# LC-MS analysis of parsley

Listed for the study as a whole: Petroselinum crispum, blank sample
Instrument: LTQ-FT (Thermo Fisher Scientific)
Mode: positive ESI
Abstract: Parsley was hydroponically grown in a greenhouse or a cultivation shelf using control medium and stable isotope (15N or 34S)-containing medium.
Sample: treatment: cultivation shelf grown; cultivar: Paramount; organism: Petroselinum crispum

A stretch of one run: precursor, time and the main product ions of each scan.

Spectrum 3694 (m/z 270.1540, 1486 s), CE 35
153.1095, 5.2;
158.1008, 5.9;
224.1092, 8.3;
226.0335, 4.7;
228.9899, 6.3;
242.0922, 7.0;
246.8564, 8.8;
249.1208, 6.0;
252.2220, 39.9;
252.9995, 100.0

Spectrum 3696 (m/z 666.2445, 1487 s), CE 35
211.0750, 6.0;
331.1081, 6.0;
360.3355, 6.6;
457.3950, 8.3;
458.8198, 9.3;
532.2330, 9.2;
580.5873, 12.4;
648.2920, 28.5;
649.0760, 100.0;
656.7553, 19.5

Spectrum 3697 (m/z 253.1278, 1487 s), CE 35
90.9220, 7.8;
126.9228, 17.2;
145.0347, 52.1;
150.9238, 6.6;
162.8064, 100.0;
199.0520, 21.8;
207.1074, 17.9;
216.9819, 28.7;
225.1314, 8.5;
234.9832, 35.5

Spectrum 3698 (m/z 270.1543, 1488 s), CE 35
152.9578, 5.6;
210.0162, 2.6;
224.0691, 8.6;
225.1963, 3.6;
228.9734, 8.0;
234.2202, 5.9;
242.0530, 5.7;
252.2053, 33.7;
253.0745, 100.0;
260.9397, 4.3

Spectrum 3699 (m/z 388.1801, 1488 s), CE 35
162.9843, 18.2;
226.0481, 13.0;
239.0608, 9.3;
259.1469, 14.2;
324.9685, 13.6;
352.3383, 13.5;
365.2680, 8.8;
370.1908, 100.0;
371.0051, 51.5;
378.8321, 36.9

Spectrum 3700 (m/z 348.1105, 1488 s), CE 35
149.9756, 3.3;
150.9881, 2.8;
167.9989, 17.6;
169.0156, 9.4;
186.0886, 23.9;
208.9596, 3.8;
227.0750, 100.0;
329.3711, 2.0;
330.2145, 8.1;
338.7644, 2.1

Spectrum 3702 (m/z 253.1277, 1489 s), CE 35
85.0252, 7.8;
127.0812, 13.8;
144.9108, 37.0;
162.8468, 100.0;
168.9424, 8.7;
199.0831, 17.0;
206.9923, 11.0;
216.9373, 23.5;
225.2087, 5.9;
235.1135, 24.0

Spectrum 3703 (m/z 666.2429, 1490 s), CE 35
459.0424, 12.5;
504.2930, 6.7;
517.1216, 11.5;
537.2189, 7.9;
545.3284, 8.3;
605.8254, 6.0;
620.0853, 5.7;
622.4766, 14.8;
648.6830, 100.0;
649.3701, 50.7

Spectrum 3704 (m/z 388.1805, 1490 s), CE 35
144.9810, 9.8;
162.9834, 16.4;
208.2664, 25.5;
208.9504, 100.0;
226.1043, 11.3;
259.1274, 21.5;
260.1013, 9.0;
297.8508, 11.3;
325.0889, 26.4;
369.3084, 20.7

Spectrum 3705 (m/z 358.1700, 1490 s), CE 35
151.0266, 74.2;
196.0932, 56.2;
197.1668, 20.2;
209.8932, 11.8;
258.7525, 20.2;
259.8473, 32.2;
294.8704, 64.5;
295.9204, 100.0;
312.8996, 19.4;
342.1764, 14.6

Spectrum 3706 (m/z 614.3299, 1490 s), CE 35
273.0958, 33.2;
355.3293, 54.6;
443.9821, 38.0;
484.2720, 35.1;
485.2142, 34.3;
510.9338, 35.0;
528.1360, 33.2;
578.4095, 51.8;
596.0560, 100.0;
605.0167, 37.7

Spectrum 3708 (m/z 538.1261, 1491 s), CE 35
231.1383, 6.2;
306.0457, 11.9;
317.1656, 4.1;
334.0617, 100.0;
409.1071, 75.5;
520.2263, 9.8

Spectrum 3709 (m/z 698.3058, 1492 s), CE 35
363.3413, 34.1;
386.3081, 67.6;
432.9470, 75.9;
434.3682, 97.1;
444.8652, 46.3;
463.1794, 17.0;
567.4529, 85.4;
609.5203, 60.3;
655.3073, 100.0;
681.4810, 65.5

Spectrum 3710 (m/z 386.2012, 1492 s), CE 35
224.2075, 23.3;
247.1816, 22.7;
295.0234, 56.0;
296.1727, 42.0;
342.2940, 34.3;
350.0463, 27.2;
366.1535, 33.7;
368.1926, 100.0;
369.1793, 32.3;
379.6886, 30.1

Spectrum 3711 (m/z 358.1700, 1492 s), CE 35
151.1386, 34.2;
196.1382, 52.6;
197.1174, 12.5;
259.8077, 33.3;
294.1112, 13.9;
295.0513, 69.1;
295.9984, 100.0;
339.7839, 14.6;
341.1370, 38.5;
341.7591, 38.0

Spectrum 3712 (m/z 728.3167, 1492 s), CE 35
354.2405, 41.3;
486.4172, 19.6;
498.4977, 31.2;
543.3188, 31.8;
558.0085, 100.0;
565.7472, 18.3;
579.8635, 23.8;
595.2535, 17.6;
667.8801, 23.8;
710.4323, 18.2

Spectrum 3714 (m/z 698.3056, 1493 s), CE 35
307.2556, 66.8;
373.0779, 59.1;
472.0848, 24.5;
477.1426, 44.5;
494.1931, 35.4;
567.4058, 100.0;
584.5464, 54.5;
623.1592, 20.7;
651.3281, 40.1;
681.8648, 26.3

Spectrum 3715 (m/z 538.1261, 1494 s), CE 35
231.0892, 7.2;
306.0447, 11.6;
317.0186, 5.1;
334.0449, 100.0;
368.1470, 4.8;
395.1476, 5.2;
409.1008, 71.9;
434.2123, 2.4;
471.9873, 2.1;
520.2103, 12.4

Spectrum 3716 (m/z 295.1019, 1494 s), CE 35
96.9869, 28.9;
114.9405, 73.8;
132.8715, 44.6;
145.0257, 44.6;
204.9997, 33.1;
241.1553, 28.2;
258.9658, 100.0;
271.2264, 24.8;
276.2236, 29.2;
277.0795, 85.7

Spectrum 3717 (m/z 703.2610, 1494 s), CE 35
359.0903, 25.2;
410.1438, 96.2;
411.4917, 25.9;
419.1861, 95.4;
492.8230, 81.4;
513.3589, 57.0;
532.9637, 73.3;
612.1570, 57.8;
613.3351, 100.0;
667.9149, 40.2

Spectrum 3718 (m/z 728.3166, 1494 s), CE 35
297.2219, 30.9;
413.3932, 100.0;
522.7216, 72.8;
557.7216, 68.1;
599.2670, 28.3;
621.5876, 44.1;
638.6781, 56.5;
642.6707, 50.5;
682.0825, 27.8;
710.0807, 34.4

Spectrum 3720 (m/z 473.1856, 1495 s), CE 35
264.0774, 22.4;
264.9065, 17.9;
294.9130, 11.8;
302.3338, 12.2;
368.2502, 100.0;
369.1477, 24.0;
394.7994, 15.7;
427.1878, 13.3;
453.8142, 9.9;
463.0877, 10.8

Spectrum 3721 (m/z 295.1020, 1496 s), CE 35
96.9427, 37.9;
114.9078, 75.5;
132.9202, 38.5;
144.9652, 51.6;
174.8964, 21.4;
205.0061, 21.5;
240.9907, 50.9;
258.9462, 100.0;
271.1786, 20.7;
277.1716, 75.3

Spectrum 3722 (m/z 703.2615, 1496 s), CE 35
216.2255, 47.9;
240.9806, 39.4;
401.1837, 40.9;
444.4188, 55.0;
461.3179, 50.9;
519.2720, 35.8;
589.4922, 98.9;
629.0955, 40.6;
684.1738, 52.9;
686.7174, 100.0

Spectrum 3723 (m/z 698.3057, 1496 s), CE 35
360.1995, 50.2;
530.2153, 100.0

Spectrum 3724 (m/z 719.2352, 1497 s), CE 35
379.1541, 43.5;
415.0596, 26.3;
492.3168, 26.4;
587.4781, 100.0;
630.6069, 53.6;
661.5046, 8.9;
701.6351, 50.3

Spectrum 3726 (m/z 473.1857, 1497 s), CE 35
264.2006, 40.0;
265.1181, 27.3;
294.9243, 34.9;
324.8864, 15.5;
368.1679, 59.3;
368.8135, 100.0;
395.0296, 30.7;
426.3802, 11.8;
427.1426, 12.5;
453.2826, 23.8

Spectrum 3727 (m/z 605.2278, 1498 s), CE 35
379.3044, 41.9;
380.1392, 47.9;
395.1617, 63.3;
472.8995, 92.2;
486.0927, 42.1;
515.5905, 44.3;
559.7631, 81.2;
561.3448, 100.0;
572.0485, 48.5;
584.5025, 51.7

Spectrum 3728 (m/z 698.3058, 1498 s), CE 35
360.1981, 40.6;
530.2084, 100.0

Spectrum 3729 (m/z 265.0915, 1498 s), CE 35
117.0108, 2.4;
132.9578, 5.5;
139.0225, 4.5;
145.0476, 8.9;
149.0153, 4.2;
156.9920, 2.4;
174.9115, 3.2;
211.0155, 4.5;
228.9637, 100.0;
246.9912, 50.2

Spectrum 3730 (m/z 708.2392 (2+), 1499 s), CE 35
317.9469, 22.1;
446.1748, 18.1;
486.6179, 100.0;
570.5937, 11.4;
591.4031, 32.6;
643.7101, 21.1;
664.5667, 56.2;
689.4254, 12.2;
789.4393, 23.0

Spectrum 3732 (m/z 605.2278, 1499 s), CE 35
264.9684, 46.0;
294.6866, 23.1;
367.2051, 25.8;
397.1143, 100.0;
434.0931, 54.2;
455.5251, 15.6;
491.1890, 16.7;
586.4193, 46.8;
587.3680, 79.3;
595.5850, 22.8

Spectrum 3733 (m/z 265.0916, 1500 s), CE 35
114.9681, 2.8;
116.9713, 2.3;
133.0165, 4.7;
138.9810, 3.5;
144.9939, 9.0;
149.0033, 3.1;
175.0599, 2.7;
211.0054, 3.1;
229.0355, 100.0;
247.1185, 50.2

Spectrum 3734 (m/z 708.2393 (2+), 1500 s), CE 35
364.7386, 38.9;
367.2800, 94.8;
395.5128, 23.0;
596.9860, 63.4;
617.2249, 84.5;
644.6762, 100.0;
662.4567, 26.6

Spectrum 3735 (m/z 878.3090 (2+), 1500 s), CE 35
547.5159, 31.3;
596.0483, 100.0

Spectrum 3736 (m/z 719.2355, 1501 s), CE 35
441.4222, 62.6;
455.2836, 55.0;
482.1520, 36.4;
524.7046, 29.6;
569.5858, 100.0;
573.3261, 43.1

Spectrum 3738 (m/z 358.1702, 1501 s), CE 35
114.9168, 7.1;
149.9648, 2.6;
162.8650, 2.7;
178.8051, 3.5;
208.9625, 13.7;
258.0494, 6.9;
258.7922, 36.2;
294.3354, 23.7;
294.9649, 100.0;
340.7061, 51.1

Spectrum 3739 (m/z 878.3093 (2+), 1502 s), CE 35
411.8538, 49.2;
490.1769, 36.9;
522.0109, 89.3;
564.9227, 19.1;
644.5258, 64.3;
665.3286, 27.9;
766.2280, 67.0;
860.5566, 35.2;
868.7725, 100.0

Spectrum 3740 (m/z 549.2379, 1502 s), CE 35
298.3710, 30.8;
341.1136, 41.7;
345.9385, 34.1;
379.3044, 30.1;
401.3387, 24.0;
474.5247, 22.2;
503.3004, 56.2;
527.7823, 30.0;
531.1279, 100.0;
532.3302, 29.5

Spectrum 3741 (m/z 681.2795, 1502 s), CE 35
301.1599, 17.7;
444.4100, 93.0;
488.4222, 22.6;
510.3877, 100.0;
513.1883, 21.4;
523.4387, 30.6;
535.4954, 34.8;
548.8900, 24.5;
619.1642, 46.7;
650.0497, 74.9

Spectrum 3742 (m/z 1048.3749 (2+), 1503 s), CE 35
966.3987, 100.0

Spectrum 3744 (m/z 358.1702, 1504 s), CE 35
114.9446, 5.6;
162.9264, 2.8;
208.7777, 10.8;
226.0946, 2.8;
257.9281, 3.3;
258.7814, 34.6;
294.2097, 14.4;
294.9925, 100.0;
339.7712, 8.8;
340.6971, 46.7

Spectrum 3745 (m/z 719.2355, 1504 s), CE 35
489.9642, 100.0;
491.4927, 58.2;
497.7191, 62.3;
553.3018, 30.7;
586.2447, 93.6;
701.5135, 15.9

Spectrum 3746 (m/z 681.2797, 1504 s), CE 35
379.1827, 31.5;
492.0447, 27.1;
496.5549, 100.0;
497.6008, 43.2;
509.9142, 83.2;
510.5974, 84.3;
552.5992, 30.4;
591.1857, 49.7;
594.4270, 69.6;
663.2949, 62.0

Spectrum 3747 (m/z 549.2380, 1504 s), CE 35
312.9844, 16.9;
365.1787, 16.0;
370.4097, 32.5;
372.7210, 25.6;
378.7383, 88.9;
417.4193, 20.3;
478.1119, 27.3;
518.4787, 20.5;
530.7265, 21.7;
531.3543, 100.0

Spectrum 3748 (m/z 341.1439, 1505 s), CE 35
208.9629, 42.9;
220.0741, 22.4;
226.1780, 17.5;
251.0392, 15.2;
295.2062, 26.5;
297.0536, 23.3;
305.1796, 17.1;
318.7054, 18.7;
323.1110, 100.0;
323.8090, 25.4

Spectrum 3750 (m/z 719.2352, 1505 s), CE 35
379.4404, 48.4;
395.1021, 37.6;
474.2842, 22.9;
478.4496, 43.1;
552.9329, 100.0;
571.6467, 30.7;
644.4738, 22.2;
654.5810, 15.3;
673.5118, 38.6;
701.4888, 26.0

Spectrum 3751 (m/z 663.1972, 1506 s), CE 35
260.2758, 35.9;
322.0511, 20.6;
402.1344, 52.4;
446.1768, 21.5;
454.3329, 79.1;
473.8843, 48.5;
531.0786, 35.6;
543.4653, 21.5;
626.3859, 54.1;
645.0137, 100.0

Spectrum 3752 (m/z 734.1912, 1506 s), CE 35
318.1069, 7.8;
346.2501, 4.0;
364.0916, 62.3;
393.9535, 100.0;
470.0685, 13.7;
526.0989, 63.5;
555.4351, 9.6;
557.4232, 8.8;
601.4292, 14.4;
602.2567, 7.9

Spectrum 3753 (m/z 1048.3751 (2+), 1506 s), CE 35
321.1981, 100.0;
629.7227, 49.8;
784.6281, 93.9

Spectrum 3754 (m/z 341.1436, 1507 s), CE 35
209.0902, 33.1;
225.1045, 11.8;
226.2724, 18.4;
271.1323, 11.1;
288.2814, 11.7;
295.0648, 13.1;
297.0437, 11.1;
323.1901, 100.0;
324.1000, 25.8;
332.7718, 24.6

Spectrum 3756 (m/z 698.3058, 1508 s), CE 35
342.2086, 100.0;
358.2795, 53.8;
434.1304, 50.8;
474.0001, 57.8;
476.2183, 56.7;
590.1426, 75.0;
605.9699, 56.9;
608.5545, 86.3;
616.7744, 68.4;
681.1258, 88.7

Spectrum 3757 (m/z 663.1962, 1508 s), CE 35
385.3131, 35.9;
436.2033, 35.2;
479.1655, 42.3;
493.5278, 98.4;
499.7174, 44.3;
530.5921, 100.0;
596.8652, 42.5;
609.9186, 81.0;
644.3389, 78.3;
645.0303, 88.7

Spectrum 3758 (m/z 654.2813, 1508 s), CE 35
217.2766, 25.5;
274.3038, 25.3;
408.4722, 31.4;
480.3798, 56.2;
490.1256, 25.3;
511.1364, 41.3;
525.2839, 37.4;
583.0194, 32.5;
599.7665, 31.4;
636.0770, 100.0

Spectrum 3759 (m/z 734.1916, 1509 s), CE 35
364.1975, 39.8;
393.4254, 16.8;
394.0686, 100.0;
436.1746, 11.0;
496.2174, 7.4;
508.3085, 7.4;
525.9478, 86.8;
601.4522, 7.4;
640.2242, 7.0;
708.1147, 10.8

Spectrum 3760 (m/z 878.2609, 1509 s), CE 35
292.9523, 25.6;
408.6966, 91.3;
505.5981, 100.0;
593.9577, 72.7;
660.0798, 52.3;
714.3311, 35.2;
780.4328, 32.2

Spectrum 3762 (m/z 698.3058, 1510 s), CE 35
310.3159, 46.5;
362.9481, 43.6;
425.1249, 40.8;
434.1167, 57.0;
472.7343, 39.3;
527.6033, 100.0;
601.2829, 30.6;
635.5036, 29.2;
679.9209, 27.1;
681.5911, 59.2

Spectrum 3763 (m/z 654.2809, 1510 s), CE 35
326.2162, 29.4;
395.1855, 39.8;
450.4134, 37.1;
484.0067, 64.4;
505.0069, 83.3;
506.3544, 100.0;
507.8011, 95.2;
579.2174, 33.1;
618.1880, 57.4;
636.4568, 85.2

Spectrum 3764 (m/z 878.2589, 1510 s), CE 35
358.0976, 37.9;
841.4368, 27.0;
860.7310, 100.0

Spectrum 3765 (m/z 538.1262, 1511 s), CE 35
231.1079, 5.1;
306.0334, 11.9;
307.1384, 4.2;
317.1147, 2.8;
334.0270, 100.0;
335.0884, 40.4;
409.1122, 77.7;
410.1401, 35.1;
520.2334, 8.8;
521.1783, 8.7

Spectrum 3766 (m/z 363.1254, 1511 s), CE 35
231.1137, 85.3;
272.9539, 70.7;
275.1635, 72.7;
296.3444, 44.9;
315.1587, 41.0;
317.2650, 57.4;
321.7612, 47.6;
333.1433, 75.2;
344.3490, 83.0;
345.1733, 100.0

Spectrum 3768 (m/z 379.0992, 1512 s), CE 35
247.0288, 100.0;
274.2531, 13.2;
276.8621, 15.7;
298.2115, 20.5;
303.2618, 19.1;
332.2267, 14.1;
360.0938, 18.0;
361.1184, 35.2;
369.1443, 88.7;
370.0753, 14.3

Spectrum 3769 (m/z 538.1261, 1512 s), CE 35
231.1049, 6.0;
306.0402, 10.7;
307.1137, 4.3;
317.1213, 3.3;
334.0509, 100.0;
335.0233, 43.5;
409.1033, 81.1;
410.0966, 40.1;
520.2059, 9.8;
521.3196, 8.4

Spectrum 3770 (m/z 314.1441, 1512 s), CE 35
134.9614, 22.5;
199.0426, 2.3;
279.0006, 5.1;
295.9715, 6.3;
296.8461, 100.0

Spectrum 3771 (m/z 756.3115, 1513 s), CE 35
275.0026, 52.8;
393.9289, 46.6;
491.3611, 41.0;
579.9933, 19.8;
609.3749, 49.9;
620.1505, 22.9;
637.0961, 100.0;
719.9086, 16.5;
720.6004, 22.1;
747.7600, 57.5

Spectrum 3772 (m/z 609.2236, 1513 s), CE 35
352.0363, 33.0;
373.0467, 32.2;
386.0550, 23.8;
427.5034, 40.3;
446.0803, 60.2;
564.0749, 24.9;
570.2999, 100.0;
573.4288, 29.8;
590.3337, 56.1;
591.3062, 64.1

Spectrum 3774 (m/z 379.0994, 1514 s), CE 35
216.9528, 15.5;
247.0174, 89.0;
311.9836, 15.7;
324.9962, 17.5;
333.3262, 16.3;
334.1356, 27.1;
334.8855, 24.8;
361.0658, 76.5;
366.3782, 19.6;
369.2344, 100.0

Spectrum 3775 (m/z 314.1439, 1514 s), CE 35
134.9339, 24.9;
279.1887, 3.0;
296.1259, 26.8;
296.8594, 100.0

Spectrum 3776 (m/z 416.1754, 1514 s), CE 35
152.0182, 7.6;
163.0616, 3.4;
166.1121, 4.1;
222.9380, 3.2;
302.9430, 4.2;
320.2501, 12.4;
321.0576, 39.7;
338.8270, 100.0;
398.1282, 7.2;
398.9890, 7.5

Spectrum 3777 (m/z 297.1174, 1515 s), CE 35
134.9886, 48.2;
210.2286, 24.7;
253.1619, 28.1;
260.9219, 25.4;
269.1089, 29.3;
278.2594, 50.0;
279.1478, 100.0;
287.1618, 65.6;
287.9298, 41.3;
288.7333, 52.8

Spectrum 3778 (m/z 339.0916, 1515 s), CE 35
160.0565, 10.9;
162.8702, 9.7;
177.1143, 30.2;
183.0537, 17.5;
201.0852, 10.4;
219.1449, 94.3;
285.1634, 9.2;
303.1622, 34.2;
304.2523, 87.3;
321.2787, 100.0

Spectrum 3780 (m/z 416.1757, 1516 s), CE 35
151.9566, 9.2;
162.9301, 4.4;
166.1018, 4.1;
302.7556, 3.5;
320.2120, 9.3;
320.8596, 51.7;
338.1469, 8.3;
338.9104, 100.0;
397.3888, 3.7

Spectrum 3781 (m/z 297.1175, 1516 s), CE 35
134.9687, 20.5;
163.0375, 11.7;
177.1301, 9.8;
237.2303, 11.2;
240.2221, 20.3;
251.1694, 22.1;
269.2050, 22.8;
279.1721, 100.0;
280.3360, 15.5;
287.3024, 83.5

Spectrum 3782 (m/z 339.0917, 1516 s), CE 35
160.0150, 8.8;
162.9751, 7.5;
177.1734, 28.5;
183.1760, 9.5;
201.1075, 11.7;
219.1875, 65.7;
303.1960, 29.0;
304.2517, 66.1;
320.3360, 39.1;
321.1561, 100.0

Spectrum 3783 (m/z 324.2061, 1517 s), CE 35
212.0483, 3.3;
268.1403, 100.0

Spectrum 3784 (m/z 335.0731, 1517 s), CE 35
171.9983, 81.2;
173.0581, 61.2;
232.1047, 20.3;
232.9370, 13.8;
260.0004, 11.2;
289.2489, 68.9;
307.0674, 28.3;
316.3364, 19.1;
317.2450, 100.0;
318.1755, 25.0

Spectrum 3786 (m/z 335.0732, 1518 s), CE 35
154.9246, 16.0;
172.1213, 100.0;
173.1167, 41.2;
231.1949, 15.1;
260.1847, 12.0;
289.1470, 57.0;
306.8440, 20.4;
317.0231, 89.2;
318.1345, 15.5;
325.7763, 18.8

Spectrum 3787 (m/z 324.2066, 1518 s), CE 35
212.1580, 2.8;
268.1514, 100.0

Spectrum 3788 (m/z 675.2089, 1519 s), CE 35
289.0969, 45.3;
335.2119, 75.7;
384.2375, 67.3;
469.1127, 100.0;
515.1674, 51.8;
528.2719, 51.3;
542.7786, 62.1;
550.5330, 72.1;
552.9603, 46.4;
560.0306, 92.1

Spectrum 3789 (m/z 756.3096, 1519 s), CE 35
396.3044, 25.1;
404.1808, 46.8;
411.1441, 51.2;
490.1055, 9.7;
533.7317, 14.3;
576.1759, 7.9;
620.4826, 42.9;
635.2452, 25.4;
701.9325, 20.0;
738.0941, 100.0

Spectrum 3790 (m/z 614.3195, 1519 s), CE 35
406.0506, 63.0;
415.2430, 26.9;
438.1911, 100.0;
484.9825, 40.8;
490.1576, 27.8;
538.3017, 44.3;
539.4421, 28.9;
549.7612, 29.2;
553.8970, 40.6;
595.7873, 37.3

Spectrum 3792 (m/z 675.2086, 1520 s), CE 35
288.9840, 24.9;
335.0437, 100.0;
467.1393, 32.9;
469.0518, 25.7;
513.1230, 43.8;
542.1935, 31.8;
631.0630, 84.0;
654.1221, 53.8;
655.9615, 38.4;
657.2886, 74.9

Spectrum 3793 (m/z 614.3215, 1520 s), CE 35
276.2542, 63.5;
308.1198, 32.5;
364.3910, 100.0;
482.1905, 69.6;
485.2158, 90.0;
524.0130, 35.0;
532.0415, 38.3;
558.5197, 91.5;
578.3171, 68.5;
583.6375, 40.7

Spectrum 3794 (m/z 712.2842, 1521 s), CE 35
274.9886, 51.2;
351.1205, 68.4;
383.4493, 51.0;
416.1905, 63.3;
490.5439, 100.0;
509.1066, 75.9;
580.3087, 61.5;
668.2688, 85.0;
685.1290, 71.3;
694.3365, 54.8

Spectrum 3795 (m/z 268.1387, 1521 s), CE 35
88.9374, 24.7;
136.0507, 27.6;
170.0403, 5.8;
196.9623, 11.3;
212.0712, 100.0;
231.8921, 8.3;
232.8646, 84.1;
240.1478, 5.6;
251.0072, 70.7;
252.2974, 5.9

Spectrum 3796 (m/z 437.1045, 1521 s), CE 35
261.0863, 85.3;
271.1121, 19.0;
274.0867, 31.1;
289.0714, 73.8;
290.1827, 17.1;
307.1537, 59.5;
308.2478, 16.7;
391.1264, 100.0;
418.1163, 52.2;
419.1021, 22.8

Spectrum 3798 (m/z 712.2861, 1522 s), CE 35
245.2295, 32.9;
294.7849, 29.2;
386.2076, 37.6;
415.2104, 26.0;
457.9397, 99.0;
468.3721, 100.0;
503.5021, 24.5;
621.4718, 36.6;
623.3989, 51.0;
694.4928, 77.0

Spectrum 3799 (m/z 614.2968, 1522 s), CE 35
307.9421, 51.6;
402.1436, 64.6;
438.1539, 63.4;
439.9261, 56.1;
444.2576, 68.8;
452.5221, 53.6;
480.9058, 67.7;
538.9464, 64.3;
596.3453, 100.0;
602.3765, 68.4

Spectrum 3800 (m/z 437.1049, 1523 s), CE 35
261.1091, 78.8;
271.0946, 12.9;
274.0174, 27.2;
289.1840, 68.1;
290.1329, 14.0;
307.1935, 63.2;
390.9476, 100.0;
392.0440, 18.8;
418.1604, 27.8;
419.2726, 21.3

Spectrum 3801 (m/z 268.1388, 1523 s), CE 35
89.0104, 25.6;
136.0042, 21.5;
150.9415, 7.3;
183.9954, 8.8;
197.0717, 11.5;
212.1672, 100.0;
233.0583, 53.0;
250.1153, 49.7;
250.9547, 61.1;
252.1894, 9.3

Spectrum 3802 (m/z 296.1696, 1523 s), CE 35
120.9715, 21.6;
121.9170, 22.7;
134.0336, 7.4;
221.0505, 15.6;
238.2748, 6.2;
250.1568, 13.1;
252.0671, 6.5;
255.1160, 5.3;
278.1700, 100.0;
279.1278, 12.7

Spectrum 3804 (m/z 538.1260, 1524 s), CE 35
231.0444, 6.0;
306.1276, 12.2;
317.0331, 4.7;
334.0546, 100.0;
409.1738, 71.6;
520.2990, 11.1

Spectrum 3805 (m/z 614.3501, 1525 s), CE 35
237.8043, 35.5;
276.1121, 35.9;
287.3227, 43.4;
298.1161, 70.4;
405.8467, 36.5;
437.8806, 85.7;
456.4780, 41.5;
511.3745, 81.0;
584.3257, 76.7;
596.4124, 100.0

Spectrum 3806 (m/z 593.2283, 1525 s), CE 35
389.3078, 100.0;
460.2893, 59.6;
534.0406, 58.7;
544.6430, 39.9;
548.0163, 91.0;
548.7855, 54.9;
574.5568, 47.9;
575.2277, 71.4;
580.7460, 83.7;
584.9468, 41.6

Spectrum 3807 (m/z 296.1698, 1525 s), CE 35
120.9591, 30.3;
121.9978, 18.0;
134.0235, 14.1;
210.0778, 9.2;
221.1863, 11.5;
238.2244, 11.4;
250.0061, 17.4;
260.1165, 21.1;
278.2009, 100.0;
279.1583, 14.3

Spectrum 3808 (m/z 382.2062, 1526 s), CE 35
149.0323, 29.7;
167.0503, 37.7;
213.2042, 96.8;
214.1643, 25.5;
220.0966, 18.6;
266.1639, 34.0;
292.8352, 59.8;
311.1899, 34.2;
364.0451, 100.0;
373.0135, 38.5

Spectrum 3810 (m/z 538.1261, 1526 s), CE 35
231.0611, 6.3;
306.1326, 9.8;
317.0386, 6.6;
334.0221, 100.0;
409.0721, 74.4;
520.2338, 10.7

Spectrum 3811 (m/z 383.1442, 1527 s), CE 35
203.0432, 9.7;
217.1763, 6.2;
221.0759, 10.7;
227.0851, 5.6;
245.0562, 8.0;
263.1154, 62.4;
329.0820, 3.8;
347.1520, 14.4;
348.1434, 5.7;
365.1866, 100.0

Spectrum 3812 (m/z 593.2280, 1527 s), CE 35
389.1458, 50.1;
390.2799, 87.7;
461.3145, 39.8;
476.6937, 34.4;
491.6735, 40.4;
495.0218, 34.8;
557.3752, 48.5;
573.2773, 40.1;
574.4179, 74.1;
575.2896, 100.0

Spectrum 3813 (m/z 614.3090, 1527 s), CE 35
378.2970, 24.5;
414.8781, 29.1;
415.7728, 24.6;
438.1081, 22.7;
452.1962, 35.2;
466.1628, 42.2;
470.0506, 22.4;
568.4617, 20.5;
595.9943, 100.0;
596.9644, 23.6
